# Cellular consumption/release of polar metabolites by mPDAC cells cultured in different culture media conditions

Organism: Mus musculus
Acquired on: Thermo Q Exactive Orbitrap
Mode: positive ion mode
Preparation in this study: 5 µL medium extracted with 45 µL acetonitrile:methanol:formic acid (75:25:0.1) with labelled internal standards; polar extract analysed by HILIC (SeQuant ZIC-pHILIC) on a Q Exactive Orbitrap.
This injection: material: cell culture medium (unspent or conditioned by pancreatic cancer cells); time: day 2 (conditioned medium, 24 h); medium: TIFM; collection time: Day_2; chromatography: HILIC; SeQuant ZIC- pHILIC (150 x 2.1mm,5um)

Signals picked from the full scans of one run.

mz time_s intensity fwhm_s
114.067 574 5.1e6 45
638.038 574 3.8e6 18
264.144 574 2.4e6 13
753.781 574 1.5e6 11
197.555 574 1.4e6 13
221.040 574 1.4e6 20
237.908 574 1.3e6 17
87.603 574 1.3e6 17
85.261 574 1.3e6 20
312.404 574 1.3e6 15
227.562 574 1.2e6 18
113.827 574 1.2e6 6
90.055 575 6.9e7 13
132.082 575 5.3e7 20
132.096 575 9.5e6 8
132.067 575 8.4e6 20
350.418 575 2.3e6 13
753.795 575 2.2e6 21
464.247 575 2.0e6 12
260.814 575 1.8e6 17
109.809 575 1.7e6 13
287.219 575 1.6e6 19
188.445 575 1.6e6 19
232.651 575 1.5e6 9
85.207 575 1.4e6 17
206.243 575 1.3e6 12
102.889 575 1.1e6 20
74.240 575 1.1e6 21
71.510 575 1.1e6 11
132.058 576 7.3e6 18
553.791 576 2.6e6 7
261.043 576 1.5e6 13
271.361 576 1.4e6 19
115.989 576 1.3e6 14
85.209 576 1.2e6 14
86.420 576 1.1e6 8
79.115 576 1.1e6 22
132.083 577 2.6e7 24
132.069 577 1.1e7 20
132.099 577 5.7e6 9
341.001 577 2.0e6 12
131.082 577 2.0e6 15
165.625 577 1.4e6 15
232.648 577 1.4e6 8
107.608 577 1.3e6 21
312.401 577 1.1e6 18
93.065 579 4.1e6 14
92.482 579 1.5e6 15
132.088 580 9.3e6 21
132.038 580 4.9e6 18
250.891 580 1.5e6 20
335.034 582 1.5e6 6
91.059 583 1.8e6 20
157.081 585 1.6e6 9
132.066 586 4.0e6 8
169.059 586 3.4e6 8
174.076 586 2.2e6 6
81.045 586 1.0e6 122
148.118 588 3.4e6 41
147.070 588 3.3e6 8
124.079 588 1.5e6 9
147.084 589 3.0e6 11
152.087 589 1.8e6 6
147.063 589 1.3e6 9
110.027 589 1.2e6 14
147.066 589 1.1e6 6
84.045 590 4.9e6 17
130.055 590 2.0e6 11
293.146 590 1.1e6 11
147.077 592 6.3e8 14
152.094 592 3.1e8 14
151.090 592 9.0e6 14
134.064 592 2.1e6 17
685.187 592 1.6e6 15
130.050 593 2.1e8 15
135.067 593 6.6e7 14
171.077 593 1.0e7 17
176.094 593 4.4e6 18
148.074 594 4.1e6 14
153.091 594 2.2e6 17
83.061 594 1.8e6 72
101.071 594 1.8e6 13
88.058 594 1.7e6 14
152.102 594 1.1e6 14
190.119 595 1.9e6 13
147.057 595 1.1e6 9
126.022 596 5.0e7 12
147.082 596 3.7e6 15
172.134 596 1.4e6 413
132.096 596 1.1e6 4
129.026 598 1.6e7 13
143.049 598 6.3e6 14
167.049 598 3.3e6 14
251.037 598 2.8e6 12
146.053 598 1.4e6 12
254.041 598 1.3e6 17
133.061 601 1.4e7 12
182.132 601 4.6e6 12
137.075 601 2.7e6 13
104.071 603 4.6e7 5
189.124 605 2.3e6 13
197.095 606 5.0e6 11
86.060 607 3.6e6 6
190.072 607 2.9e6 11
132.073 607 2.1e6 7
93.065 607 1.8e6 13
194.118 607 1.1e6 61
104.071 609 1.1e8 12
108.084 609 7.1e6 11
86.060 611 4.1e6 7
87.044 611 3.9e6 11
144.983 612 9.8e5 24
78.046 613 4.7e6 4
171.113 613 4.4e6 411
105.074 613 4.2e6 13
219.098 613 1.8e6 12
227.115 613 1.6e6 17
76.040 614 1.4e7 5
106.050 615 8.7e6 5
76.040 619 2.7e7 9
78.046 619 2.2e7 11
109.060 619 1.5e7 11
118.061 619 1.4e7 5
117.066 619 2.1e6 12
119.073 620 1.5e6 11
212.096 621 3.7e7 27
84.045 621 1.4e6 6
148.054 621 1.3e6 13
367.140 622 4.3e6 7
185.071 622 2.4e6 12
184.074 624 7.8e8 12
118.061 624 2.3e7 13
189.091 624 1.3e6 14
125.000 624 1.2e6 12
262.052 625 1.8e7 13
148.061 626 2.7e8 14
184.081 626 5.5e6 11
206.056 626 2.7e6 13
84.045 626 2.4e6 11
184.087 626 1.2e6 13
359.170 626 1.0e6 13
149.058 626 1.0e6 11
153.078 627 1.6e8 14
152.074 627 4.8e6 13
148.056 628 1.6e6 13
155.082 628 1.2e6 13
113.071 628 9.8e5 16
271.142 629 3.5e6 13
102.055 629 1.9e6 14
176.104 631 1.4e8 13
182.124 631 4.2e7 13
181.120 631 1.6e6 13
194.085 631 1.6e6 27
159.077 632 3.0e7 14
165.097 632 7.5e6 14
198.085 632 3.0e6 12
177.101 632 1.6e6 12
200.103 632 1.4e6 11
104.107 636 9.9e7 6
162.077 636 9.1e6 12
168.097 636 3.9e6 11
363.167 636 1.6e6 12
138.059 639 3.8e7 12
134.045 639 2.6e7 12
281.138 640 1.3e6 12
104.107 642 6.1e8 6
113.164 642 2.7e7 6
105.111 647 5.1e7 12
104.096 647 2.3e6 13
104.116 647 1.5e6 18
182.085 647 1.2e6 27
104.114 647 1.1e6 11
104.103 648 8.6e6 9
212.044 648 5.3e6 12
104.101 648 1.8e6 18
104.122 648 1.1e6 6
113.164 650 4.2e7 13
276.120 650 4.1e6 12
104.107 651 9.9e8 13
205.082 651 5.1e6 11
104.098 653 2.1e6 12
104.118 654 3.1e6 12
104.104 655 5.8e6 14
88.076 655 1.9e6 63
104.098 655 1.5e6 8
104.115 655 1.5e6 7
104.093 657 1.2e6 8
105.042 659 1.1e6 18
100.112 659 1.0e6 29
104.111 660 3.8e6 11
122.071 663 2.1e6 13
83.061 663 1.2e6 31
241.032 665 2.1e6 11
249.046 665 1.6e6 11
265.113 666 3.9e7 18
144.048 666 2.6e6 14
122.071 667 2.2e6 8
142.027 670 1.1e7 12
105.111 672 5.7e6 5
338.343 672 1.4e6 264
